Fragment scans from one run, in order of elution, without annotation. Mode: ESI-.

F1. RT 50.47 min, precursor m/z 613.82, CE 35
'604.67','11'
'595.98','100'
'590.97','19'
'586.19','10'
'576.92','39'
'572.08','6'
'569.24','19'
'567.82','24'
'551.84','4'
'546.10','5'
'539.93','14'
'523.47','15'
'522.86','10'
'518.11','6'
'436.84','8'
'407.07','6'
'221.14','8'
'190.12','12'

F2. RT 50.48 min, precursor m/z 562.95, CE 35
'549.36','17'
'545.06','27'
'538.09','14'
'536.78','26'
'526.90','52'
'525.00','16'
'521.88','25'
'520.98','43'
'517.71','95'
'517.00','100'
'502.46','29'
'500.95','24'
'445.35','28'
'405.49','40'
'396.06','11'
'375.11','9'
'331.78','21'
'303.41','15'

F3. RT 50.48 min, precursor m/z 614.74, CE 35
'614.50','22'
'596.92','100'
'593.89','45'
'582.14','24'
'571.36','6'
'570.69','29'
'568.60','31'
'547.52','66'
'543.46','49'
'540.12','18'
'539.15','25'
'520.91','10'
'500.88','21'
'426.90','16'
'288.34','11'

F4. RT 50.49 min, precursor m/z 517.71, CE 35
'517.58','15'
'498.90','10'
'497.01','7'
'482.15','33'
'481.33','26'
'474.51','13'
'473.31','24'
'472.27','34'
'471.20','100'
'446.54','21'
'423.42','11'
'422.33','16'
'413.14','14'
'330.92','8'
'295.97','16'
'253.64','19'
'233.06','19'
'220.09','10'

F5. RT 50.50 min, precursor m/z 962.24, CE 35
'962.56','24'
'961.88','71'
'943.79','33'
'940.77','100'
'931.30','18'
'845.49','56'
'763.81','51'

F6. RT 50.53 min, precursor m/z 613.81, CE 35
'613.98','39'
'605.08','13'
'599.01','77'
'598.14','22'
'596.45','56'
'595.41','29'
'590.21','22'
'577.27','100'
'570.14','26'
'569.45','21'
'567.92','87'
'567.07','27'
'563.54','16'
'560.18','19'
'553.03','76'
'541.19','19'
'539.98','27'
'538.16','36'

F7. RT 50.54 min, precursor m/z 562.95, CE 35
'562.99','24'
'559.57','35'
'545.85','9'
'544.72','24'
'544.11','8'
'531.52','78'
'519.82','7'
'519.19','24'
'516.85','100'
'488.37','11'
'469.17','12'
'467.20','22'
'466.27','34'
'452.82','10'
'416.90','35'
'333.00','23'
'295.03','10'
'275.96','7'

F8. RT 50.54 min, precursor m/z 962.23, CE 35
'944.09','76'
'907.71','20'
'900.16','100'
'869.94','44'
'843.43','32'
'805.82','19'

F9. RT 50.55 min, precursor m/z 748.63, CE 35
'721.57','53'
'716.47','35'
'661.23','100'
'625.19','75'
'613.04','50'
'342.59','35'

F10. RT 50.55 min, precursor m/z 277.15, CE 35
'261.16','3'
'259.20','100'
'241.18','15'
'234.02','5'
'232.98','6'
'231.15','5'
'215.21','15'
'199.14','10'
'189.05','4'
'165.14','5'
'92.92','4'

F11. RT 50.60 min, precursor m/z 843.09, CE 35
'843.12','100'
'824.99','17'
'821.51','14'
'820.26','55'
'809.57','29'
'806.77','39'
'796.91','34'

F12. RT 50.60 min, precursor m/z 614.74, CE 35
'614.87','68'
'596.05','96'
'593.30','38'
'592.43','29'
'584.17','32'
'582.42','49'
'577.53','93'
'570.34','25'
'568.97','40'
'568.14','64'
'555.85','52'
'552.15','31'
'551.41','100'
'549.03','27'
'547.90','36'
'546.98','19'
'538.43','46'
'243.84','19'

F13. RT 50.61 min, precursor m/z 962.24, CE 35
'912.11','15'
'908.40','54'
'819.20','95'
'810.64','100'
'783.70','27'
'368.83','35'

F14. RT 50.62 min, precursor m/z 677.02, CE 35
'676.82','20'
'665.88','8'
'659.30','50'
'658.52','100'
'657.08','24'
'640.94','35'
'638.62','23'
'634.19','28'
'632.67','9'
'630.61','42'
'620.10','38'
'609.02','17'
'581.05','25'
'572.08','34'
'570.03','11'
'547.04','20'
'536.17','17'
'389.21','18'

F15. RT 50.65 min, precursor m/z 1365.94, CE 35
'1338.68','100'

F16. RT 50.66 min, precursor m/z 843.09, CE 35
'825.57','43'
'824.54','21'
'798.17','100'
'796.94','29'
'783.15','40'
'702.47','73'
'576.56','47'

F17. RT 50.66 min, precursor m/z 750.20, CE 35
'741.07','20'
'732.65','81'
'731.80','93'
'727.79','97'
'714.72','56'
'706.56','33'
'705.87','81'
'704.38','100'
'673.85','62'
'658.21','42'
'641.06','22'
'626.54','24'
'395.37','37'

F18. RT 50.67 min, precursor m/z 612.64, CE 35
'612.76','25'
'604.30','100'
'594.82','73'
'593.95','35'
'593.07','32'
'586.71','9'
'569.27','38'
'568.20','42'
'567.11','15'
'566.41','26'
'549.88','12'
'547.74','11'
'545.18','22'
'543.97','12'
'538.91','25'
'526.67','20'
'512.18','16'
'464.11','21'

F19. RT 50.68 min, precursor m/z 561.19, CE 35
'551.81','31'
'543.95','12'
'543.22','100'
'542.42','21'
'533.88','12'
'533.16','12'
'529.05','15'
'528.03','14'
'526.13','47'
'516.26','21'
'515.08','43'
'508.14','22'
'505.05','21'
'499.75','9'
'487.93','15'
'486.69','20'
'479.32','19'
'465.31','18'

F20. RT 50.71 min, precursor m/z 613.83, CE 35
'613.67','83'
'612.01','39'
'595.00','48'
'586.80','100'
'576.24','19'
'572.28','15'
'568.01','24'
'564.97','16'
'555.93','10'
'548.15','20'
'538.93','32'
'518.05','9'
'516.85','25'
'494.64','39'
'425.23','16'
'409.10','16'
'401.42','10'

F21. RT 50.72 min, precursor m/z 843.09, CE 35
'824.75','100'
'803.65','65'
'785.91','39'
'778.59','14'
'774.93','26'
'735.68','56'

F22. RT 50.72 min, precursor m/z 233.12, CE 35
'233.22','2'
'217.07','3'
'215.06','100'

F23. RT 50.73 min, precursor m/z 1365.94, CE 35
'1347.76','75'
'1298.08','68'
'1187.93','100'

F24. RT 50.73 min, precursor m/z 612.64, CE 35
'612.61','100'
'604.38','11'
'595.86','17'
'594.52','77'
'582.16','100'
'571.47','14'
'568.92','26'
'567.75','11'
'566.90','14'
'566.14','29'
'553.93','6'
'535.53','12'
'519.94','14'
'466.43','8'
'451.07','6'
'355.93','9'
'345.14','19'
'287.39','20'

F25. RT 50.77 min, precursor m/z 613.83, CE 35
'596.63','22'
'595.10','49'
'570.03','14'
'569.14','40'
'568.12','6'
'567.32','100'
'557.58','42'
'553.34','11'
'539.14','18'
'512.03','13'
'495.67','12'
'468.49','13'
'465.55','10'
'441.34','10'
'436.97','27'
'389.18','14'
'344.97','11'
'256.92','13'

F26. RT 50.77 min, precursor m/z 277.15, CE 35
'259.11','100'
'241.02','3'
'233.07','3'
'230.92','2'
'215.20','9'
'199.11','5'

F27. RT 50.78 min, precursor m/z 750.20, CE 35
'750.42','40'
'741.01','17'
'731.94','100'
'727.52','5'
'708.89','23'
'703.63','4'
'698.31','20'
'688.58','10'
'686.44','4'
'678.33','17'
'658.83','6'
'636.07','18'
'634.20','7'
'607.86','23'
'595.92','40'
'587.36','16'
'527.96','11'

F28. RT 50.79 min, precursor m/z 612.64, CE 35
'594.19','92'
'593.46','38'
'580.47','41'
'577.35','21'
'569.71','30'
'568.55','43'
'567.21','100'
'566.14','99'
'554.63','54'
'552.08','62'
'544.16','24'
'526.80','44'
'454.13','30'
'427.52','72'
'425.03','56'
'419.16','44'
'321.27','30'
'297.24','27'

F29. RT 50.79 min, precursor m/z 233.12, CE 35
'233.20','3'
'217.07','3'
'215.13','100'
'188.98','2'

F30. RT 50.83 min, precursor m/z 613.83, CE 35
'613.72','52'
'603.62','63'
'595.34','76'
'591.60','44'
'579.99','70'
'578.22','23'
'577.50','58'
'570.82','100'
'567.02','62'
'549.36','69'
'539.47','27'
'533.49','39'
'527.97','55'
'520.76','34'
'503.11','77'
'480.94','37'
'421.18','18'
'294.93','31'

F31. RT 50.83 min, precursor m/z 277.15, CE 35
'259.17','100'
'241.18','13'
'215.12','20'
'199.02','17'
'164.97','4'

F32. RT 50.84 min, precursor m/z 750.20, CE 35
'734.70','35'
'733.55','32'
'732.77','17'
'732.02','45'
'726.63','28'
'703.87','100'
'699.21','25'
'687.77','56'
'681.07','33'
'649.16','14'
'639.49','11'
'634.21','38'
'318.34','16'

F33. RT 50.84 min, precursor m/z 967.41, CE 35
'967.50','24'
'949.64','15'
'948.93','68'
'945.39','100'
'943.42','11'
'935.87','14'
'929.35','24'
'925.63','26'
'898.67','39'
'806.94','59'
'806.14','34'
'750.72','20'
'723.28','26'

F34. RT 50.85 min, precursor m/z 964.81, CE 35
'964.70','74'
'955.68','64'
'946.26','100'
'944.70','35'
'932.85','86'
'921.67','26'
'920.67','75'
'904.70','22'
'901.90','26'
'847.06','38'

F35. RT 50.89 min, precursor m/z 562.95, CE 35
'554.15','41'
'547.29','39'
'545.21','12'
'544.49','90'
'535.15','49'
'532.34','70'
'519.32','26'
'516.95','100'
'504.01','11'
'476.24','23'
'473.28','37'
'467.61','23'
'457.20','27'
'392.91','11'
'351.27','18'
'328.47','27'
'289.09','11'
'259.64','13'

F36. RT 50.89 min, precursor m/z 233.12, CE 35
'217.31','2'
'215.07','100'

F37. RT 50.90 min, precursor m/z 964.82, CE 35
'944.39','44'
'924.77','100'
'919.13','25'
'890.18','49'
'878.66','16'
'632.19','62'
'582.05','21'
'474.12','19'

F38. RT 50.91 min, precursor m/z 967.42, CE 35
'952.75','43'
'948.81','15'
'946.61','27'
'922.57','97'
'921.38','39'
'912.45','100'
'830.88','43'
'807.32','70'
'793.85','44'
'764.77','12'
'590.88','38'

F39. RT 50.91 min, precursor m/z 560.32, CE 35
'560.01','16'
'550.90','47'
'543.08','100'
'542.28','76'
'531.85','51'
'516.13','28'
'513.94','20'
'512.89','53'
'503.53','36'
'501.87','31'
'498.54','46'
'471.89','13'
'464.08','24'
'431.10','23'
'410.99','47'
'409.14','12'
'382.05','57'
'372.34','27'

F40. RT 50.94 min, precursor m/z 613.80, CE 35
'613.82','9'
'596.10','28'
'595.03','12'
'586.17','20'
'582.72','15'
'576.87','12'
'570.39','7'
'568.28','14'
'567.49','100'
'558.13','12'
'540.90','6'
'533.23','7'
'525.16','22'
'495.81','21'
'332.16','14'

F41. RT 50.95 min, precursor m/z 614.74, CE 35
'614.73','56'
'599.93','10'
'597.35','27'
'596.53','81'
'591.58','48'
'584.38','9'
'578.97','15'
'570.08','40'
'569.04','30'
'568.23','100'
'564.26','75'
'563.64','99'
'541.50','31'
'519.17','13'
'518.01','38'
'516.65','26'
'478.69','12'
'313.02','36'

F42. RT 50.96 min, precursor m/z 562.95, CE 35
'545.39','61'
'540.09','17'
'532.50','22'
'521.13','32'
'520.13','45'
'519.15','82'
'516.94','100'
'500.96','45'
'499.38','50'
'498.59','28'
'491.30','40'
'446.87','31'
'432.41','36'
'420.17','27'
'412.89','71'
'351.12','26'
'345.39','49'
'324.45','19'

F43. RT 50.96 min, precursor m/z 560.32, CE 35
'543.22','9'
'542.46','36'
'541.82','11'
'531.77','11'
'528.84','100'
'517.23','11'
'514.02','35'
'506.91','7'
'503.67','15'
'499.43','11'
'488.85','17'
'487.83','12'
'464.84','10'
'440.79','21'
'427.87','26'
'416.32','10'
'378.23','9'
'370.19','10'

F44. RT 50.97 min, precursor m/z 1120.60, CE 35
'1081.61','100'
'1044.48','96'
'974.51','41'

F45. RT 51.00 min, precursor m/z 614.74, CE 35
'605.15','10'
'596.66','57'
'576.33','9'
'569.11','100'
'553.95','6'
'545.66','17'
'530.78','12'
'528.90','6'
'462.98','16'
'426.59','26'
'386.42','13'
'380.28','5'
'372.10','8'
'268.91','12'

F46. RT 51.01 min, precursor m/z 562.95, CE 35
'544.52','35'
'540.77','47'
'527.17','33'
'519.82','50'
'518.85','15'
'517.22','22'
'516.56','100'
'508.85','34'
'498.80','25'
'469.66','15'
'467.12','16'
'465.33','39'
'458.13','40'
'415.31','18'
'307.15','17'
'306.54','18'
'287.01','27'
'285.22','14'

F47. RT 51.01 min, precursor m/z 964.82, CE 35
'964.71','14'
'956.49','69'
'949.29','100'
'946.03','68'
'911.59','13'
'764.77','68'
'291.08','57'

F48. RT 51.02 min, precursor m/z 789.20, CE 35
'780.23','12'
'773.74','8'
'772.13','9'
'770.76','17'
'767.30','19'
'761.82','36'
'758.37','100'
'753.06','18'
'745.49','21'
'744.64','40'
'742.91','52'
'719.90','39'
'718.63','69'
'697.69','10'
'684.20','12'
'603.36','36'
'574.17','29'
'398.94','31'

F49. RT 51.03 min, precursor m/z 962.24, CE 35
'916.97','20'
'915.81','14'
'899.90','57'
'894.08','36'
'888.19','100'
'852.19','36'
'828.89','30'
'412.49','33'

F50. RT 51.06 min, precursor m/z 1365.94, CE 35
'1350.80','59'
'1334.53','100'

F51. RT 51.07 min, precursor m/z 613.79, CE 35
'596.55','22'
'595.49','79'
'593.21','15'
'578.18','12'
'569.82','17'
'568.83','15'
'567.98','100'
'554.20','10'
'552.10','21'
'546.02','8'
'545.06','34'
'539.88','25'
'525.07','18'
'469.23','22'
'423.78','23'
'408.20','10'
'343.31','15'
'278.08','10'

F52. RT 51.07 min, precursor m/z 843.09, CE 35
'830.79','60'
'827.60','35'
'825.87','63'
'825.08','100'
'823.86','15'
'804.48','55'
'798.12','58'
'796.68','48'
'778.94','22'
'751.62','9'
'700.48','13'
'697.57','15'

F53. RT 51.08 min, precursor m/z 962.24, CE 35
'944.38','97'
'943.74','20'
'938.75','50'
'905.66','37'
'893.36','27'
'890.88','24'
'875.61','100'
'640.91','41'

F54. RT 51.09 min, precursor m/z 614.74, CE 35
'614.78','22'
'606.53','29'
'605.44','27'
'595.63','10'
'577.92','9'
'576.50','8'
'570.92','26'
'569.26','21'
'568.54','100'
'543.37','28'
'540.32','11'
'536.19','12'
'524.69','10'
'518.93','8'
'513.30','8'
'472.01','15'
'463.22','9'
'287.26','18'

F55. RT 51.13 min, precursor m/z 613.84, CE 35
'605.58','39'
'604.38','29'
'596.01','100'
'595.07','22'
'594.00','24'
'591.37','15'
'574.78','15'
'571.20','28'
'567.36','39'
'556.66','28'
'555.37','70'
'551.06','25'
'544.94','12'
'530.06','31'
'524.09','12'
'522.23','14'
'476.80','12'
'399.04','13'

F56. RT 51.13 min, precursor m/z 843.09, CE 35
'825.18','64'
'819.92','18'
'814.88','21'
'800.12','31'
'796.59','30'
'787.16','9'
'777.00','69'
'775.00','11'
'758.46','100'
'752.95','29'
'741.78','20'
'730.14','16'
'719.78','44'
'543.28','19'

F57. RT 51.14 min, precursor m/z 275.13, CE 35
'257.13','100'
'241.17','2'
'239.21','24'
'231.00','2'

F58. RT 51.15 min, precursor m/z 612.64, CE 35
'609.78','55'
'603.97','46'
'602.97','55'
'594.98','30'
'587.66','24'
'581.10','38'
'567.13','66'
'565.83','100'
'555.10','21'
'550.14','52'
'539.53','25'
'517.04','42'
'515.99','32'
'512.75','39'
'506.93','25'
'442.96','20'
'429.54','22'
'279.37','23'

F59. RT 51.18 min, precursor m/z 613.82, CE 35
'595.97','100'
'594.54','34'
'591.97','14'
'583.48','12'
'582.27','37'
'578.56','19'
'570.28','24'
'569.64','19'
'567.73','16'
'567.07','12'
'556.03','25'
'534.70','19'
'507.15','12'
'501.80','97'
'495.05','24'
'449.20','22'
'443.38','38'
'278.55','18'

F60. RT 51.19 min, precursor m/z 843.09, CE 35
'825.21','57'
'824.29','100'
'810.75','46'
'797.28','16'
'780.29','45'
'774.71','35'
'752.78','34'
'684.03','64'
'545.63','12'

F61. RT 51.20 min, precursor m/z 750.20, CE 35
'750.55','58'
'731.80','20'
'722.25','14'
'714.10','100'
'704.57','12'
'703.75','12'
'692.22','22'
'662.03','43'
'658.04','19'
'544.74','26'
'493.89','14'
'359.08','15'
'343.55','13'

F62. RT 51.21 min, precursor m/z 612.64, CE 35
'603.54','86'
'595.61','32'
'594.89','100'
'593.92','78'
'589.39','27'
'588.05','19'
'574.94','18'
'568.57','17'
'567.23','34'
'543.73','50'
'525.61','19'
'368.54','35'

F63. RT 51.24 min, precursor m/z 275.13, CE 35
'259.00','3'
'257.14','100'
'241.16','4'
'239.07','27'
'231.07','4'
'229.12','3'
'213.13','3'

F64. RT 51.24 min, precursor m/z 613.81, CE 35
'606.87','10'
'605.04','20'
'597.65','10'
'596.27','9'
'595.57','100'
'567.77','27'
'533.31','14'
'525.45','37'
'522.40','7'
'521.36','16'
'493.35','14'
'469.58','10'
'465.00','14'
'445.08','27'
'439.15','12'
'354.18','11'
'315.31','6'
'219.98','19'

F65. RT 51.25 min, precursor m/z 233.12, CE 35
'233.21','3'
'217.07','3'
'215.13','100'

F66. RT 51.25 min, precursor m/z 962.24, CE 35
'884.26','66'
'863.27','100'

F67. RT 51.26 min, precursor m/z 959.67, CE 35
'941.25','18'
'940.64','100'
'937.04','9'
'913.21','29'
'909.63','28'
'887.93','41'
'869.35','31'
'866.95','27'
'845.04','31'
'496.12','8'

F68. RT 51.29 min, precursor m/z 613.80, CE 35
'613.92','7'
'604.84','22'
'595.72','54'
'590.17','30'
'572.86','6'
'569.34','32'
'567.95','100'
'566.97','27'
'550.39','7'
'548.66','16'
'540.09','10'
'516.09','17'
'512.53','23'
'493.36','6'
'491.40','6'
'485.27','11'
'313.38','10'
'266.96','5'

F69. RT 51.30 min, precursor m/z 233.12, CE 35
'215.14','100'

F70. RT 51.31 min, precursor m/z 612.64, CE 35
'608.54','8'
'604.37','23'
'600.44','44'
'597.25','20'
'594.42','100'
'593.19','20'
'576.21','11'
'567.05','38'
'551.61','26'
'544.96','20'
'523.02','8'
'518.01','31'
'517.13','7'
'513.16','33'
'500.14','23'
'487.86','23'
'486.83','11'
'293.03','31'

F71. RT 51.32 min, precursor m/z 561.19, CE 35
'551.90','51'
'546.84','14'
'545.48','14'
'544.62','14'
'543.92','33'
'542.89','63'
'532.04','31'
'517.14','29'
'515.85','41'
'514.99','100'
'503.21','15'
'499.01','26'
'493.28','22'
'489.00','36'
'445.51','20'
'416.63','13'
'344.87','35'
'327.26','11'

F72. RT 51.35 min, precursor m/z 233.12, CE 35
'215.13','100'

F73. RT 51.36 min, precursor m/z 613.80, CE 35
'608.76','80'
'604.30','33'
'599.76','37'
'596.90','100'
'596.22','71'
'595.01','23'
'568.28','13'
'567.31','93'
'548.75','14'
'528.02','17'
'523.93','25'
'512.82','27'
'509.06','18'
'423.33','30'
'419.20','14'
'339.60','23'
'287.97','46'
'176.81','15'

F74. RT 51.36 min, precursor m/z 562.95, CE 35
'553.32','28'
'544.93','50'
'526.60','41'
'519.31','12'
'517.05','100'
'505.41','9'
'495.17','16'
'485.43','9'
'481.00','28'
'473.22','25'
'454.80','24'
'431.14','11'
'429.87','14'
'411.64','6'
'404.11','36'
'389.08','8'
'387.32','8'
'327.97','7'

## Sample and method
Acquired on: LTQ-FT (Thermo Fisher Scientific)
This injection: blank or medium control
Study: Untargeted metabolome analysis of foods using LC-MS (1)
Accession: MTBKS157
